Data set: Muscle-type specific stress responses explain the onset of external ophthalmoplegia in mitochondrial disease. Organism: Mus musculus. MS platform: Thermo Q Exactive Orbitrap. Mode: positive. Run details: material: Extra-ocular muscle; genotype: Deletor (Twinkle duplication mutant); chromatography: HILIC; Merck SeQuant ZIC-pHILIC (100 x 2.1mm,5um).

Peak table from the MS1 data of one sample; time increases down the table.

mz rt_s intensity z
109.065 172 4.2e5 -
154.086 172 4.1e5 -
304.212 172 4.1e5 -
280.139 172 3.8e5 -
144.066 172 3.4e5 -
126.091 172 3.3e5 -
162.058 172 3.2e5 -
184.097 172 3.0e5 -
103.039 172 2.2e5 -
186.112 173 1.9e6 -
174.113 173 1.7e6 -
129.091 173 1.4e6 -
168.102 173 1.2e6 -
152.071 173 6.1e5 -
210.089 173 4.6e5 -
189.124 173 4.1e5 -
440.204 173 3.6e5 -
148.076 173 3.4e5 -
219.134 173 3.3e5 -
74.060 174 1.6e6 -
116.107 174 5.8e5 -
260.160 174 2.2e5 -
169.126 176 4.0e5 -
60.045 176 2.6e5 -
97.065 176 2.2e5 -
248.249 176 1.9e5 -
209.102 177 1.8e6 -
251.149 177 5.8e5 -
148.043 177 4.1e5 -
172.116 177 3.8e5 -
160.076 177 2.9e5 -
174.157 178 3.0e5 -
229.199 178 2.0e5 -
163.075 178 1.8e5 -
243.170 178 1.6e5 -
147.080 178 1.5e5 -
140.143 178 1.3e5 -
72.081 179 4.9e5 -
113.107 179 3.1e5 -
97.991 179 1.7e5 -
67.054 179 1.5e5 -
217.191 179 1.4e5 -
217.143 179 1.2e5 -
194.085 180 1.4e6 -
176.092 180 9.0e5 -
93.055 180 6.9e5 -
82.065 180 4.6e5 -
110.096 180 3.4e5 -
99.092 180 2.8e5 -
84.081 180 2.0e5 -
115.123 180 1.9e5 -
98.060 180 1.8e5 -
123.057 180 1.6e5 -
322.141 181 8.8e5 -
213.098 181 6.9e5 -
206.139 181 3.6e5 -
196.154 181 3.3e5 -
141.055 181 2.5e5 -
106.086 181 2.5e5 -
336.157 181 2.2e5 -
140.071 181 1.8e5 -
132.077 181 1.2e5 -
226.084 183 1.5e6 -
343.172 183 1.4e6 1
223.056 183 6.2e5 -
401.177 183 4.6e5 -
134.081 183 3.8e5 -
99.044 183 2.6e5 -
224.186 183 2.4e5 -
320.096 183 1.8e5 -
132.102 184 9.4e5 -
214.091 184 5.9e5 -
254.115 184 2.7e5 -
133.076 184 1.9e5 -
260.149 184 1.8e5 -
178.107 184 1.6e5 -
179.070 184 1.3e5 -
144.138 184 1.3e5 -
195.088 184 1.2e5 -
159.065 185 4.6e5 -
141.113 185 1.6e5 -
110.060 186 6.1e5 -
150.113 186 4.4e5 -
61.040 186 3.9e5 -
286.201 186 1.5e5 -
132.066 186 1.5e5 -
143.082 186 1.3e5 -
175.108 186 1.3e5 -
275.196 186 1.3e5 -
59.061 187 1.7e6 -
102.091 187 1.1e6 -
90.091 187 2.0e5 -
146.060 187 1.8e5 -
117.102 187 1.6e5 -
336.070 188 3.4e5 -
298.097 188 2.8e5 -
237.185 188 1.2e5 -
199.169 188 9.1e4 -
304.202 190 2.3e5 -
199.108 190 1.2e5 -
